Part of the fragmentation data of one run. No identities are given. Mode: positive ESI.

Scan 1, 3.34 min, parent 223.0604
128.980 24.5
164.972 24.5
167.955 22.3
192.000 33.0
195.992 28.7
196.966 28.7
207.030 18.1
209.008 58.5
211.001 19.2
223.063 100.0

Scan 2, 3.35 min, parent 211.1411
86.088 16.1
110.982 3.4
137.066 3.6
149.944 4.4
154.069 8.4
174.983 3.4
183.146 6.5
184.139 4.5
185.168 4.0
211.142 100.0

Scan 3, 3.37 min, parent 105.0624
77.031 8.2
79.046 30.4
95.037 9.4
103.049 17.3
105.062 100.0

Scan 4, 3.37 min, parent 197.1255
98.045 15.8
99.056 6.2
111.114 5.7
134.051 6.2
136.043 6.5
154.074 6.7
158.923 7.5
169.125 12.7
194.985 5.9
197.125 100.0

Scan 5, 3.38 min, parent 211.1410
86.088 11.8
90.891 5.3
114.081 10.0
138.122 11.4
154.064 6.5
166.001 6.5
183.146 10.6
185.159 5.3
189.047 6.1
211.140 100.0

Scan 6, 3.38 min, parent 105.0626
79.044 10.4
80.049 5.0
97.022 13.3
103.042 11.7
105.063 100.0

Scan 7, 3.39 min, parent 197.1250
84.951 8.4
98.052 14.2
100.067 5.9
109.092 5.5
124.103 5.5
137.049 6.6
139.070 5.3
154.069 15.8
169.129 17.3
197.124 100.0

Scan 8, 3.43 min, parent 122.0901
105.062 100.0
106.066 12.9
122.087 12.6

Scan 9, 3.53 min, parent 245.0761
109.028 5.2
120.075 5.4
154.068 6.0
169.057 6.9
191.976 5.6
203.134 7.5
229.092 7.5
233.108 6.2
239.013 8.9
245.077 100.0

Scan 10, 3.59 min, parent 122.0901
79.033 7.2
103.046 4.4
105.063 100.0
106.066 15.4
111.004 4.7
122.090 30.0

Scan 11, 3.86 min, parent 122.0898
79.044 7.9
105.062 100.0
106.067 10.1
122.090 26.2

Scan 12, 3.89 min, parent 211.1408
84.952 9.0
86.088 10.3
98.049 10.1
115.956 6.0
122.928 4.6
137.065 5.0
149.080 6.0
154.067 5.0
183.144 5.8
211.141 100.0

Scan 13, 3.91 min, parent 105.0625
103.045 16.9
105.062 100.0

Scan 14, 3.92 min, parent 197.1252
98.056 7.9
124.102 9.4
136.107 7.0
137.061 11.8
154.068 7.3
170.134 10.3
172.976 8.8
179.045 7.9
187.060 7.6
197.127 100.0

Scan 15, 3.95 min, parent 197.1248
98.053 17.1
115.954 6.9
135.003 9.3
137.043 7.7
149.051 8.5
150.044 10.4
154.076 6.9
169.096 9.6
170.995 7.5
197.125 100.0

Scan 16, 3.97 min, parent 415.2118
99.037 8.3
107.077 14.8
119.078 100.0
120.082 14.2
135.077 23.1
150.933 9.2
183.106 8.9
209.115 7.4
312.043 10.1
316.003 11.0

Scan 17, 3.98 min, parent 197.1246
97.990 7.0
98.054 13.5
109.059 4.8
133.069 4.8
152.101 4.8
162.164 7.0
168.064 7.6
169.129 12.5
180.107 6.8
197.126 100.0

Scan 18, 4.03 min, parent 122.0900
79.044 11.1
105.063 100.0
122.090 20.6

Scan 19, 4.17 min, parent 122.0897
105.063 100.0
106.067 15.1
122.090 21.9

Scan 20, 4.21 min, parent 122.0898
79.044 6.7
105.062 100.0
106.069 11.9
122.089 32.0

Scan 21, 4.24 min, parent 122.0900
78.975 6.1
103.048 6.7
105.063 100.0
106.065 11.7
122.091 16.5

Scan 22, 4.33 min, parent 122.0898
79.047 10.2
105.063 100.0
106.065 4.8
122.089 15.6

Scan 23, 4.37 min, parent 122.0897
79.044 4.3
105.063 100.0
106.066 12.1
122.089 11.9

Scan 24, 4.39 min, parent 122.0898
105.062 100.0
106.067 17.7
122.091 28.8

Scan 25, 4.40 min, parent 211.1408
84.952 3.4
86.089 20.6
87.093 3.4
98.047 3.8
114.084 4.7
156.155 3.2
168.938 6.2
189.010 4.0
196.036 3.5
211.141 100.0

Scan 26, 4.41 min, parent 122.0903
105.062 100.0
106.066 10.9
122.091 20.7

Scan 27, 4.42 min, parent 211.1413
86.088 12.7
98.053 4.3
99.052 2.9
138.129 4.9
143.982 2.8
154.072 5.2
157.024 3.2
170.001 4.0
199.078 3.5
211.142 100.0

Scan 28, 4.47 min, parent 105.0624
77.026 5.5
79.045 11.4
81.023 2.4
105.062 100.0

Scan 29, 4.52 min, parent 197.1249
86.089 5.9
98.053 15.3
115.950 11.2
123.080 5.7
125.956 6.3
147.102 4.2
154.924 4.8
169.127 22.8
197.125 100.0

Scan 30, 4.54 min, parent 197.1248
74.919 6.8
80.939 4.6
124.103 9.6
150.076 4.1
151.969 3.9
154.068 9.6
169.128 13.5
173.073 7.0
179.999 4.3
197.125 100.0

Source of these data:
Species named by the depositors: Homo sapiens
MS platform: maXis
Preparation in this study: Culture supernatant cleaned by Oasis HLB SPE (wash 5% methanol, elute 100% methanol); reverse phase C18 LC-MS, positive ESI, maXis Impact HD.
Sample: strain: Escherichia coli MS 145-7; medium: tryptic soy broth; setting: aerobic; method: C18 reverse phase, positive ESI, maXis Impact HD; extract: SPE, 100% methanol elution; material: culture supernatant
Study: HMP cultures full set
Accession: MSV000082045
